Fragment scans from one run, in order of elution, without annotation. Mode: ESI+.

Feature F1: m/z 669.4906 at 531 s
strong (>30%): 669.4910
weak (<5%): 81.0308 123.0872 137.1058 231.1295 303.1601 305.8812 311.2117 377.3365 397.2170 502.9961 544.2318 553.4440 599.4098 616.8550 631.5643 649.1643 666.4603 666.5153 666.9519 667.4475 667.5032

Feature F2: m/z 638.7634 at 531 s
strong (>30%): 282.2820 635.4512 638.7676
medium (5-30%): 127.0402 139.0675 149.0564 181.0901 201.1267 323.3218 325.3176 343.3216 363.1778 441.3163 453.7635 468.6786 479.9770 579.5469 617.0073 619.5075 635.6264 636.4638 636.5266

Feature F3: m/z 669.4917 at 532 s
strong (>30%): 669.4905
weak (<5%): 87.0417 97.0627 108.0855 117.0865 158.1093 175.0909 203.1415 211.1218 235.9715 264.2666 310.3091 365.3040 388.2546 469.3080 532.8552 653.7723 666.4448 666.4986 666.6229 667.4433 667.4920

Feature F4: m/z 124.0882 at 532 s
strong (>30%): 124.0863
weak (<5%): 83.0598 122.0736

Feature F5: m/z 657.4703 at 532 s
strong (>30%): 401.2300 411.3578 653.7753 657.4747
medium (5-30%): 117.0900 147.1218 166.1274 169.1207 282.2917 305.2460 372.2269 402.2408 412.3749 476.1725 496.3935 654.4664 654.7635 654.9611 655.1382 655.3079 655.4607 655.5425

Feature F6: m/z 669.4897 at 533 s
strong (>30%): 669.4943
weak (<5%): 125.9925 175.1337 185.0842 204.1528 215.1533 233.1749 282.1927 298.2448 321.2305 396.3621 408.3892 413.2556 416.2296 613.4003 649.5710 655.9776 666.4666 666.5601 667.4005 667.4528 667.7603

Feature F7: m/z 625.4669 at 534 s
strong (>30%): 622.0284
medium (5-30%): 540.0048 623.0314 625.4638
weak (<5%): 245.9333 246.9211 393.9697 413.9751 475.9948 477.9888 558.0165

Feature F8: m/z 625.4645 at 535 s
strong (>30%): 622.0292 623.0314
medium (5-30%): 540.0047 625.4678
weak (<5%): 245.9369 247.9302 287.9466 289.9420 351.9616 475.9961 477.9895 558.0166

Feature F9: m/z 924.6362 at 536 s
strong (>30%): 922.0106 924.6353
medium (5-30%): 117.0865 137.0574 190.9053 193.0982 197.1149 225.9257 261.1434 317.1875 343.9492 373.2246 503.3329 509.4108 531.5436 543.9888 546.3317 785.5298 819.5516 920.6527 921.6881 922.7095

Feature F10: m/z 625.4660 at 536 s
strong (>30%): 622.0287
medium (5-30%): 540.0060 623.0319 625.4670
weak (<5%): 245.9373 287.9458 393.9675 477.9856 558.0187

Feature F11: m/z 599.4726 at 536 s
strong (>30%): 411.3655
medium (5-30%): 317.1743 412.3676 413.3760 597.4697
weak (<5%): 113.0613 134.1081 197.0139 205.1963 228.8362 282.2891 319.1663 324.2876 341.1921 397.3863 411.9212 447.2625 596.4023 597.3608 599.4788

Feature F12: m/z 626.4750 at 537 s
strong (>30%): 623.0337
medium (5-30%): 243.9385 290.9296 541.0093 622.0323 623.4589 624.0385 624.4237 624.7606 626.4661
weak (<5%): 186.9633 190.9030 210.1202 228.9366 245.9365 327.3002 331.9465 458.0049 540.0068 559.0380 560.0239 607.5693

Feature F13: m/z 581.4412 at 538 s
strong (>30%): 581.4380
medium (5-30%): 579.5421
weak (<5%): 78.0386 117.0884 137.0967 152.1135 198.0909 203.0580 209.1985 215.0525 273.0831 279.2795 281.2457 281.2856 297.2966 298.2213 411.3478 522.5059 561.7238 563.5224 579.4011 579.4667

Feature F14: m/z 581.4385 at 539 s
strong (>30%): 581.4395
medium (5-30%): 296.2553 327.1935 578.5642 579.4587 579.5449
weak (<5%): 80.9467 101.0675 163.1460 190.9060 277.1826 279.2008 280.2458 282.2843 300.1573 313.2584 368.3351 411.3118 526.3224 578.3484 578.4656 578.9341

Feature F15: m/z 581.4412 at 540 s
strong (>30%): 581.4424
medium (5-30%): 578.5547
weak (<5%): 149.0996 176.1347 189.1654 191.1367 210.9068 233.1529 281.2941 282.2763 310.3089 326.3367 390.3441 413.2143 414.4222 577.9242 578.3819 578.7250 579.4405 579.5295 579.5634 579.9278

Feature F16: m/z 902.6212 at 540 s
strong (>30%): 902.6262
medium (5-30%): 177.1181 277.2240 304.0406 338.2326 363.2720 443.0825 445.2755 460.8158 473.9870 527.3668 574.4857 601.4360 615.3199 712.4356 781.0692 816.0845 899.1494 899.6300 899.6658 900.1494 900.7160

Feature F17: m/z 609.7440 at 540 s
strong (>30%): 606.5959 609.7484
medium (5-30%): 108.0895 135.1139 139.0328 149.1340 157.1052 171.0299 206.1374 215.1434 260.2361 279.1953 307.1893 343.0858 369.3069 411.3526 427.1643 571.5322 588.5373 606.4804 607.4803 607.5909

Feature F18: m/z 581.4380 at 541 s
strong (>30%): 581.4418
medium (5-30%): 578.5674
weak (<5%): 166.1650 211.1333 237.0786 248.0183 255.2100 280.2628 287.1381 294.1137 310.3137 342.3061 414.1367 432.9067 448.3513 451.0346 452.2805 530.4299 535.5550 540.6606 579.4088 579.8845

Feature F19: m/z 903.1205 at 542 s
strong (>30%): 903.1296
medium (5-30%): 141.0873 169.0424 171.0652 209.1353 227.1592 419.2875 551.2462 666.9914 737.5670 775.4510 868.4567 899.5491 899.6303 899.9219 900.1035 900.6403 901.0001 901.4301 901.6161
weak (<5%): 284.8109 683.4887

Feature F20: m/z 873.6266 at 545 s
strong (>30%): 873.6290
medium (5-30%): 217.0998 238.8165 264.0796 309.2768 313.7273 316.8635 396.3708 447.3199 499.5836 540.9877 703.4841 742.0115 807.6005 814.5497 820.6670 829.4766 869.6088 870.5554 870.6560 871.5825 871.6275

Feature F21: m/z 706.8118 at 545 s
strong (>30%): 703.5101 704.5112 706.8165
medium (5-30%): 99.0739 137.1107 150.1006 206.8767 241.1671 277.1751 279.1978 339.2660 381.1176 394.3490 425.2466 524.8445 559.3972 572.3048 621.4088 664.9968 695.9736 703.4667 704.9727

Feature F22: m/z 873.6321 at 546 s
strong (>30%): 873.6279
medium (5-30%): 211.1080 227.1304 277.1576 300.2006 318.2082 396.2140 479.3564 495.8795 527.4541 588.3862 724.9819 857.5711 869.1542 871.5411 871.6028 871.6498
weak (<5%): 395.1930 419.1864 480.3981 748.4144 798.5032

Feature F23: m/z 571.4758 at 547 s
strong (>30%): 411.3636 412.3672
medium (5-30%): 221.1227 569.4008 569.4774
weak (<5%): 123.0541 135.1176 138.1483 147.1229 157.0980 177.0873 181.1696 203.0551 205.1952 286.8194 342.3398 396.3781 411.4819 470.3837 485.0666 550.4991 568.4171

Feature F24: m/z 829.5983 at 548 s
strong (>30%): 829.6042
medium (5-30%): 770.5157 825.5740 826.5441 827.5892 827.6370
weak (<5%): 172.0870 351.2268 367.9330 411.3245 429.3261 529.3708 550.3101 560.9547 573.3286 687.4446 759.4113 809.9527 825.6288 826.6125 826.6479 827.0350

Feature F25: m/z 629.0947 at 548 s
strong (>30%): 629.0977
medium (5-30%): 85.1038 87.0448 115.0676 117.0867 133.0847 185.1120 190.9006 211.1454 227.8074 233.1789 331.1567 389.2292 415.4336 447.2946 487.3333 491.3192 619.8928 625.9386 626.4907 627.4318 627.4949

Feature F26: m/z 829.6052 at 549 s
strong (>30%): 829.6032
medium (5-30%): 117.0897 162.9847 290.2131 316.1741 325.2766 335.1822 403.7583 560.1219 593.4539 617.4221 668.5655 746.1262 770.2211 786.0054 797.4376 809.5981 825.5522 825.6368 827.5532 827.6290
weak (<5%): 131.0855

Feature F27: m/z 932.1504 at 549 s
strong (>30%): 930.6274 932.1450
medium (5-30%): 156.0708 233.1641 283.2740 293.2112 331.2110 355.2820 367.2379 413.3818 492.3480 508.8246 591.9010 681.7905 698.1306 757.0093 763.5236 764.5215 903.6086 927.6111 929.1541 929.6133

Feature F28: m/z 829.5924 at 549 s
strong (>30%): 829.5981
medium (5-30%): 145.0124 155.0872 195.1495 239.0092 283.2621 284.2650 375.0167 397.2894 458.3492 467.3744 515.2609 518.9507 542.3784 555.8494 629.0820 662.4406 770.5525 813.0226 826.6810 827.4437 827.5368

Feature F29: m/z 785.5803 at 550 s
strong (>30%): 785.5743
medium (5-30%): 782.5730 783.5339 783.6045
weak (<5%): 117.0910 137.0997 257.1407 259.1699 333.1993 345.9174 500.2547 586.4108 620.4818 621.4379 697.4908 749.5712 781.5178 782.5114 782.8789 783.4825 783.6628 784.0457

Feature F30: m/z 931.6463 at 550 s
strong (>30%): 931.6528
medium (5-30%): 217.1103 219.9095 232.1549 270.9179 285.2023 323.1732 418.2828 435.3130 459.3203 484.0199 487.3546 585.4127 679.5726 703.1380 760.5246 764.5406 793.5112 850.5650 927.6618 928.5719 929.6667

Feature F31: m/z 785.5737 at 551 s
strong (>30%): 785.5754
medium (5-30%): 125.0833 203.0548 495.3260 765.5712 781.5708 782.6155 783.6125
weak (<5%): 87.0823 108.0902 173.0746 265.0999 273.1896 398.3570 411.1042 429.2486 478.3874 505.3128 517.3425 529.3018 726.8292 752.3531

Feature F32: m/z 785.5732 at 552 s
strong (>30%): 785.5815
medium (5-30%): 668.7062 782.1531 782.6373 783.5592 783.6001
weak (<5%): 126.0661 156.0775 199.0886 332.7758 338.1496 353.2720 418.3044 433.3121 446.9991 469.1320 507.4088 521.3609 623.3632 649.0864 781.5412 783.0225

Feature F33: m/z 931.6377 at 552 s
strong (>30%): 931.6487
medium (5-30%): 109.1026 137.0962 179.0752 355.1415 451.1248 478.3185 507.3325 519.3881 530.3886 545.3674 608.9368 624.3803 679.4602 819.5331 827.5579 871.5840 873.2352 889.0316 905.5231 928.7346 929.6486

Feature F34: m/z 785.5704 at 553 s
strong (>30%): 785.5765
medium (5-30%): 179.0305 213.0896 782.5831 783.5803
weak (<5%): 123.0513 157.1245 158.0898 215.1748 228.2073 233.1777 247.0163 283.1159 292.1979 374.2306 415.3458 425.2532 446.9833 595.1005 740.5262 755.0257 783.4790

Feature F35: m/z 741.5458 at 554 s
strong (>30%): 117.0880 158.1048 185.1141 200.1230 269.8537 282.2749 437.3386 438.3552 485.2992 509.3152 683.3749 738.6290 739.0441 739.3674 739.4698 739.5209 739.5736 739.6451
medium (5-30%): 102.1101 108.0861 486.2786 536.6814

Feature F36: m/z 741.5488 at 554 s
strong (>30%): 741.5467
medium (5-30%): 485.2834 738.6332 739.5430
weak (<5%): 99.0825 101.0974 111.1164 166.1253 167.0753 173.1031 175.1359 283.2679 301.1641 326.2958 470.3575 570.4130 632.4543 661.9780 719.6351 737.8154 738.8592 739.5887

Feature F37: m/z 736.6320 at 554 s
strong (>30%): 326.3103 437.3496 438.3442 718.6386 736.6317
medium (5-30%): 87.0479 113.0727 187.0952 218.0340 282.2791 294.2127 344.1785 451.3607 485.2935 498.4049 516.8463 546.3723 636.3377 677.7927 678.4501 733.5479 733.6019

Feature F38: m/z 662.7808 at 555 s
strong (>30%): 659.4730 662.7779
medium (5-30%): 81.0409 81.0664 115.0729 117.0881 131.0808 157.1209 213.1006 231.1573 277.7078 311.8904 379.2729 380.7908 407.2976 433.2764 465.2856 565.3981 654.1074 660.4990 660.9425 660.9935

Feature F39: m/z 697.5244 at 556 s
strong (>30%): 697.5251
medium (5-30%): 215.1509 233.1671 241.1706 254.0278 279.1956 408.2386 451.3704 511.8354 525.2808 631.4270 642.4696 647.0245 663.4886 683.7868 694.5223 695.5195 695.8737
weak (<5%): 124.0835 158.1124 203.0499 579.5490

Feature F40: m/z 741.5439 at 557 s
strong (>30%): 741.5485
medium (5-30%): 99.0783 115.0753 157.1345 161.1282 253.8375 283.2660 312.8618 326.3016 375.2307 411.3563 433.2147 440.3905 458.3075 485.2829 489.3174 503.4763 717.4072 737.9895 739.0934 739.4951 739.5856

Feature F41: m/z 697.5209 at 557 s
strong (>30%): 697.5266
medium (5-30%): 190.9019
weak (<5%): 123.0394 147.1154 163.1212 186.7771 187.1397 208.9107 215.1286 223.0988 283.2613 286.2061 291.2107 293.2018 355.2839 478.8291 517.3322 551.3715 562.4614 640.0916 694.8030 695.5670

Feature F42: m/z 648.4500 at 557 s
strong (>30%): 648.4426
medium (5-30%): 115.0848 143.0884 154.0878 171.1217 175.1549 183.1405 255.1354 274.1870 282.2790 305.1381 323.2732 353.3440 366.2638 392.2561 409.3541 477.3423 599.4744 606.9545 645.4721 645.5469 646.4753

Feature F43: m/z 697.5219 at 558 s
strong (>30%): 697.5261
medium (5-30%): 695.4655 695.5381
weak (<5%): 87.0425 100.1202 117.0883 191.9035 215.1520 235.1580 257.2378 283.2633 301.1879 349.1990 442.3498 447.2927 461.3051 618.5288 620.1636 648.4753 694.4525 694.5721 694.9917

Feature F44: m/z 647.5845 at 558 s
strong (>30%): 154.0961 171.1241 175.1350 409.3562 645.4737 645.5148 647.5841
medium (5-30%): 108.0826 157.0957 157.1145 172.1297 185.1127 186.1229 253.8282 253.8499 283.2721 302.2029 380.2348 410.3407 491.2451 644.0697 644.5126

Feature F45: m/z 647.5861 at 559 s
strong (>30%): 87.0430 108.0866 154.1008 157.1258 171.1204 409.3553 647.5797
medium (5-30%): 115.0749 119.0818 166.1242 191.1299 204.1828 215.1439 235.1573 282.2740 306.1544 375.2313 382.3458 411.3581 447.2892 618.7015 645.5107

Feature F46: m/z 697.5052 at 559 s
strong (>30%): 165.0919 169.0670 181.1451 190.9071 195.1470 197.1112 217.1751 233.1654 252.0897 258.8896 273.1541 283.2677 330.2952 338.2318 338.2863 342.2241 353.2080 398.2943 559.3961 693.7907 695.4939 695.5438

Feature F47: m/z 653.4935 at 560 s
strong (>30%): 653.4977
medium (5-30%): 112.0834 153.0441 174.9605 207.2087 293.2079 312.3156 315.1239 344.2187 369.2728 379.2621 389.2670 413.3211 439.3563 460.3079 622.4380 650.4202 651.1492 651.3240 651.5148
weak (<5%): 196.0665 283.2734

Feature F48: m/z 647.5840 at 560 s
strong (>30%): 120.9879 123.0429 154.0976 170.1229 171.1254 195.7982 214.1692 234.8320 247.8250 283.2502 309.1786 409.3521 410.3563 644.4955 645.4911 645.5467 647.5809
medium (5-30%): 115.0836 163.1253 267.8481 303.1555 388.2280

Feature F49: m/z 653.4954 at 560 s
strong (>30%): 653.4984
weak (<5%): 79.0665 117.0867 139.1077 224.1423 227.1806 265.1530 273.1802 283.2641 293.2028 306.9082 342.2190 384.2202 412.3519 437.2853 460.2985 466.2534 505.3536 547.3669 636.6180 650.4260 651.5397

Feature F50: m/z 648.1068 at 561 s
strong (>30%): 171.1229 648.1091
medium (5-30%): 79.0625 99.0876 137.1045 154.0951 175.0954 243.1587 259.1191 262.1896 305.1116 339.1612 341.1919 409.3403 447.2863 478.8350 594.3621 632.0474 645.4640 646.4338 646.4868 646.5603

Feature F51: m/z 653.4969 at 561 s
strong (>30%): 653.4979
weak (<5%): 76.0768 109.0990 175.1369 177.1141 186.1241 231.1003 235.1597 247.1524 247.8298 253.1081 264.1882 281.8573 282.1867 284.2679 321.0093 400.2206 409.2736 438.7895 649.4290 651.3038 651.5121

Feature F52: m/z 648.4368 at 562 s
strong (>30%): 648.4429
medium (5-30%): 142.9047 154.0977 166.1308 171.1254 175.1379 184.0708 203.0509 267.1720 273.1804 283.2662 293.8716 317.1956 361.2428 394.2861 409.3601 410.3549 503.3169 609.4658 645.4617 646.4457 646.5099

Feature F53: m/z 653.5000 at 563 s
strong (>30%): 653.4998
medium (5-30%): 81.0307 102.0658 115.0758 176.1403 178.9755 213.0516 262.8399 267.1710 281.8503 282.2771 295.1933 310.3109 383.7217 397.2736 452.3683 495.1740 526.3673 553.3710 649.3745 650.4711 651.5229

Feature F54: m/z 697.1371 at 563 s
strong (>30%): 697.1434
medium (5-30%): 131.0654 159.1230 172.1316 175.1176 186.1205 190.9007 191.9058 208.9112 237.1516 244.1670 255.1055 281.8516 319.2238 492.9225 504.3117 526.1075 603.5481 624.4450 693.5378 693.5715 694.5394

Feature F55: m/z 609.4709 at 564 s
strong (>30%): 609.4699
medium (5-30%): 175.0685 253.2251 421.3424 473.4807 508.3648 606.4457 606.5927 607.3945 607.4615 607.5918 607.9651
weak (<5%): 82.0729 135.1141 147.1161 178.8877 221.0781 243.9481 318.1789 396.1455 463.2966 606.5432

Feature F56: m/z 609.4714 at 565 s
strong (>30%): 609.4688
medium (5-30%): 281.3153 283.2767 299.1602 353.2664 441.2108 606.5947 607.4033 607.4903 607.5886
weak (<5%): 77.0592 101.0606 107.9778 191.0123 279.2824 284.2628 308.2973 497.3342 606.3668 606.4196 607.0230 607.3660

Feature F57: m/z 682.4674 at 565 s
strong (>30%): 682.4664
medium (5-30%): 99.0794 166.1248 206.1421 233.0772 244.1606 301.1862 394.3114 427.2976 456.3259 480.2921 498.2412 505.3428 513.2414 569.3267 625.3796 645.4595 646.4470 679.3415 679.4601 679.5090 680.4689

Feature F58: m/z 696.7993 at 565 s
strong (>30%): 441.3182 696.8080
medium (5-30%): 117.0903 137.1075 139.0744 190.9025 191.1278 227.0578 231.1573 233.2095 243.1536 283.2769 358.8227 445.2525 505.3598 531.0390 591.5992 691.3760 693.4728 693.5529 694.5819 694.6161

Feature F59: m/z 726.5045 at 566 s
strong (>30%): 726.5019
medium (5-30%): 283.2619 284.2893 347.1932 387.2222 411.3624 557.0174 575.3832 723.3200 723.4931 723.8967 724.3125 724.5270 724.9909
weak (<5%): 159.1321 206.8763 382.0542 424.2862 555.4436 609.4167 722.3021 724.6368

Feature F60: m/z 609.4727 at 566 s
strong (>30%): 606.6002 609.4721
medium (5-30%): 123.0450 133.0851 137.0567 268.2202 281.2937 283.2656 310.3024 323.1413 326.3288 389.3533 429.2910 519.7653 577.5079 591.3904 591.5965 606.3102 606.4502 606.9357 607.4193 607.5573
